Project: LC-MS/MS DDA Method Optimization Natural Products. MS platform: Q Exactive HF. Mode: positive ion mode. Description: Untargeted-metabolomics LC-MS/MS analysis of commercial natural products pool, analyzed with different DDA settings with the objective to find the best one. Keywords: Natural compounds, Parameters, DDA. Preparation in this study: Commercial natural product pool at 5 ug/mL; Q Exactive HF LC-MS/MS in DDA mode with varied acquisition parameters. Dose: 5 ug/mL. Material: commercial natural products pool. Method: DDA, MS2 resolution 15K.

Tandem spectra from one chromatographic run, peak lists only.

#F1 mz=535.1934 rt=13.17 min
top (> 60 %): 467.2049
high (25–60 %): 198.9648 311.0898 355.0796
mid (5–25 %): 62.9824 242.9546 399.1795
low (≤ 5 %): 51.9104 198.9856 219.7682 242.9813

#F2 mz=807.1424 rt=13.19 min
top (> 60 %): 467.2050
mid (5–25 %): 198.9647 242.9545 311.0899 355.0797
low (≤ 5 %): 62.9823

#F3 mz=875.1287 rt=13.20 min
top (> 60 %): 467.2051
mid (5–25 %): 198.9648 242.9544 311.0894 355.0796
low (≤ 5 %): 62.9823

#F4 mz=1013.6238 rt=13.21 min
top (> 60 %): 74.0970 202.9621 220.9726 333.0974 445.2229
mid (5–25 %): 90.9769 129.9876 158.9641 226.9510 265.9630 315.0874 467.2045 468.2070 469.2063

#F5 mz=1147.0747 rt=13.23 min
top (> 60 %): 467.2050
mid (5–25 %): 198.9645 218.2484 311.0896 355.0800 603.1775
low (≤ 5 %): 158.9634 226.9506 242.9542 303.3277 507.1955

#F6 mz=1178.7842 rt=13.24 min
top (> 60 %): 226.9516
high (25–60 %): 158.9642 362.9266 430.9137
mid (5–25 %): 90.9771 294.9388 467.2071 498.9012
low (≤ 5 %): 220.1924 566.8906

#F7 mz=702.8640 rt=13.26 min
top (> 60 %): 90.9771 158.9641 226.9514
mid (5–25 %): 362.9265
low (≤ 5 %): 217.1974 226.1279 227.7799 294.9385

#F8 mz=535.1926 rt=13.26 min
top (> 60 %): 467.2048
high (25–60 %): 198.9649 355.0794
mid (5–25 %): 62.9823 242.9539 311.0901
low (≤ 5 %): 51.9107 365.0717 399.1758

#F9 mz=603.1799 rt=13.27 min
top (> 60 %): 467.2048
high (25–60 %): 198.9651 355.0794
mid (5–25 %): 62.9824 217.2218 242.9546 311.0900
low (≤ 5 %): 51.9105 98.9766 303.3222

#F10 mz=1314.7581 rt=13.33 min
top (> 60 %): 226.9515
high (25–60 %): 158.9641 362.9264 430.9140
mid (5–25 %): 90.9771 498.9021 566.8868
low (≤ 5 %): 227.7787 294.9389 303.3387 634.8749

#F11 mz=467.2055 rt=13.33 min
top (> 60 %): 198.9648 355.0799 467.2050
high (25–60 %): 62.9824 242.9546 311.0902
mid (5–25 %): 198.9856 303.3448
low (≤ 5 %): 51.9108 107.1378 119.9086 178.1589 230.2145

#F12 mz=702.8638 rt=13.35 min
top (> 60 %): 90.9771 158.9641 226.9514
mid (5–25 %): 157.9984 159.9386 226.0350 226.2028 227.8721 362.9253
low (≤ 5 %): 160.9292 222.0661 222.7835 226.0645 230.2815

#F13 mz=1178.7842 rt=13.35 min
top (> 60 %): 226.9516
high (25–60 %): 158.9642 362.9261 430.9140
mid (5–25 %): 90.9772 294.9396 498.9037
low (≤ 5 %): 159.9992 303.3214 566.8867

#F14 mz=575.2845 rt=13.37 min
top (> 60 %): 575.2873
high (25–60 %): 568.6630
mid (5–25 %): 142.9389 345.6676 356.2016 455.3338 543.1708 548.4680 552.9817 555.7814 559.2566 562.1167 562.2209 568.7892

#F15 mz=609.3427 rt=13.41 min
top (> 60 %): 609.3391
high (25–60 %): 602.1498
mid (5–25 %): 196.0931 218.8061 282.9221 487.2517 547.3804 588.0502 591.8523 595.0308
low (≤ 5 %): 122.0979 132.9874 134.9023 202.2099

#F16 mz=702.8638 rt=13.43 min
top (> 60 %): 90.9771 226.9514
high (25–60 %): 158.9640
mid (5–25 %): 155.1509 156.0922 157.9892 158.0061 159.9309 159.9477 161.9161 222.0652 230.2865 232.0005
low (≤ 5 %): 362.9265

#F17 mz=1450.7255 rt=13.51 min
top (> 60 %): 226.9514
high (25–60 %): 362.9254 430.9132
mid (5–25 %): 157.0423 158.0012 158.9641 294.9402 366.2841 366.3351 422.3857 435.2600 498.9005 566.8868 1068.1592

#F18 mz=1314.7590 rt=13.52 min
top (> 60 %): 226.9513
high (25–60 %): 158.9638 362.9259 430.9132
mid (5–25 %): 90.9771 222.0664 222.7965 226.0429 226.9758 227.8643 294.9391 435.2956 498.9015 566.8885

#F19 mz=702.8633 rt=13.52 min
top (> 60 %): 90.9771 226.9513
high (25–60 %): 158.9641
mid (5–25 %): 157.0412 158.0032 159.9333 159.9499 160.9226 225.2861 362.9251
low (≤ 5 %): 157.9870 218.8987 221.2017 226.0603

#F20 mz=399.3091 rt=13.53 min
top (> 60 %): 399.3085
high (25–60 %): 395.4526
mid (5–25 %): 129.1601 221.0641 270.7223 281.9749 313.7227 391.6934

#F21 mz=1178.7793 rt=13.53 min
top (> 60 %): 226.9515
high (25–60 %): 90.9771 158.9640 362.9258 430.9136
mid (5–25 %): 157.0432 157.9947 159.9418 160.9206 356.3289 366.3056 422.3900 435.2872 498.9019

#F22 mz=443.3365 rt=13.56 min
top (> 60 %): 443.3343
mid (5–25 %): 430.0956 432.4112 434.4283 438.8242 440.8544
low (≤ 5 %): 81.9010

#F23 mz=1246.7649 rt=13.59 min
top (> 60 %): 226.9514
high (25–60 %): 158.9639 362.9267 430.9124
mid (5–25 %): 90.9770 156.0915 157.9980 159.9361 222.0641 225.2825 232.0004 366.2889 435.2644 498.8969

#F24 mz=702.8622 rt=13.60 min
top (> 60 %): 90.9771 226.9514
high (25–60 %): 158.9640
mid (5–25 %): 226.0482 227.8584 362.9264
low (≤ 5 %): 158.0042 159.9322 160.9216 222.0671 226.1248 226.2031 227.7805 231.9972

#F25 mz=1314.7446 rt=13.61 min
top (> 60 %): 226.9514
high (25–60 %): 158.9640 430.9135
mid (5–25 %): 90.9772 158.0043 159.9323 159.9460 222.9427 226.9760 230.2894 362.9261 435.2466 498.9037 566.8827

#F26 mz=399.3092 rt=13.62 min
top (> 60 %): 399.3099
high (25–60 %): 395.4716
mid (5–25 %): 59.9301 129.8859 131.0380 218.8737 218.9883 391.7095

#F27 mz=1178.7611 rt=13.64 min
top (> 60 %): 226.9514
high (25–60 %): 90.9771 158.9641 362.9257 430.9136
mid (5–25 %): 226.2067 498.8993
low (≤ 5 %): 222.7891 226.0625 226.1333 227.8441 231.2301 294.9376 566.8846

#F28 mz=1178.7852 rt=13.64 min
top (> 60 %): 226.9514
high (25–60 %): 90.9771 158.9640 362.9265 430.9133
mid (5–25 %): 222.0621 222.7944 226.0419 226.2117 227.8648 231.2254 294.9395 498.8990
low (≤ 5 %): 221.1965

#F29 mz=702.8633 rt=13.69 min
top (> 60 %): 90.9770 158.9640 226.9514
mid (5–25 %): 157.0381 158.0008 159.9354 160.9251 222.8032 226.0491 227.8588 362.9253
low (≤ 5 %): 226.1935 227.7808 231.2157

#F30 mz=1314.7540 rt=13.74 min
top (> 60 %): 226.9514
high (25–60 %): 158.9640 362.9266 430.9122
mid (5–25 %): 90.9769 157.9996 159.9368 222.0608 232.0023 366.2891 435.2682 498.9019 566.8853 1095.3407

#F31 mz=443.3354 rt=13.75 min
top (> 60 %): 443.3350
mid (5–25 %): 430.0626 432.0338 434.4464 438.8386 440.8764 441.3128
low (≤ 5 %): 74.0967 78.0198 195.0729 250.0354

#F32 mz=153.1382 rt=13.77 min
top (> 60 %): 153.1386
low (≤ 5 %): 143.0718 146.9099 148.1717 149.0448 149.0560 149.1375 149.9283 149.9408 150.0223 150.9101

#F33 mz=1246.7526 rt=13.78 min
top (> 60 %): 226.9513
high (25–60 %): 158.9639 362.9254 430.9129
mid (5–25 %): 90.9769 157.0416 159.9418 222.0725 222.7871 226.0546 226.2045 227.8539 366.3078 498.9011

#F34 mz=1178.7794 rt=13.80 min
top (> 60 %): 226.9514
high (25–60 %): 90.9771 158.9640 362.9260 430.9133
mid (5–25 %): 157.9982 159.9387 222.9521 230.2861 366.2975 435.2773 498.9010
low (≤ 5 %): 160.9165 222.0673

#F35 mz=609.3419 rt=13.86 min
top (> 60 %): 609.3396
mid (5–25 %): 204.2002 314.0323 438.8263 591.8815 595.0131 602.0748
low (≤ 5 %): 240.7289

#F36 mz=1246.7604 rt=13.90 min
top (> 60 %): 226.9513
high (25–60 %): 158.9639 362.9260 430.9124
mid (5–25 %): 90.9771 157.9904 158.0044 159.9319 222.9432 230.2879 366.3247 435.2459 498.9020 566.8873

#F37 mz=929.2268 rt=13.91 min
top (> 60 %): 929.2255
high (25–60 %): 915.6529
mid (5–25 %): 449.9246 457.8306 507.1800 542.9461 574.6296 632.8674 640.8216 799.9653 864.2260 876.7137 902.3012 902.5085

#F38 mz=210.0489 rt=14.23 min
top (> 60 %): 150.0357 210.0478
high (25–60 %): 81.8739 147.9674

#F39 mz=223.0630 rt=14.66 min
top (> 60 %): 220.2139
high (25–60 %): 214.7738 217.0888 217.8573 221.0078
mid (5–25 %): 198.2536 200.9846 205.9073 208.0742 208.8016 211.0111 211.7582 213.2607 217.0621

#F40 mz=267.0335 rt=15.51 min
top (> 60 %): 258.2502 260.2591 262.8196 264.7504
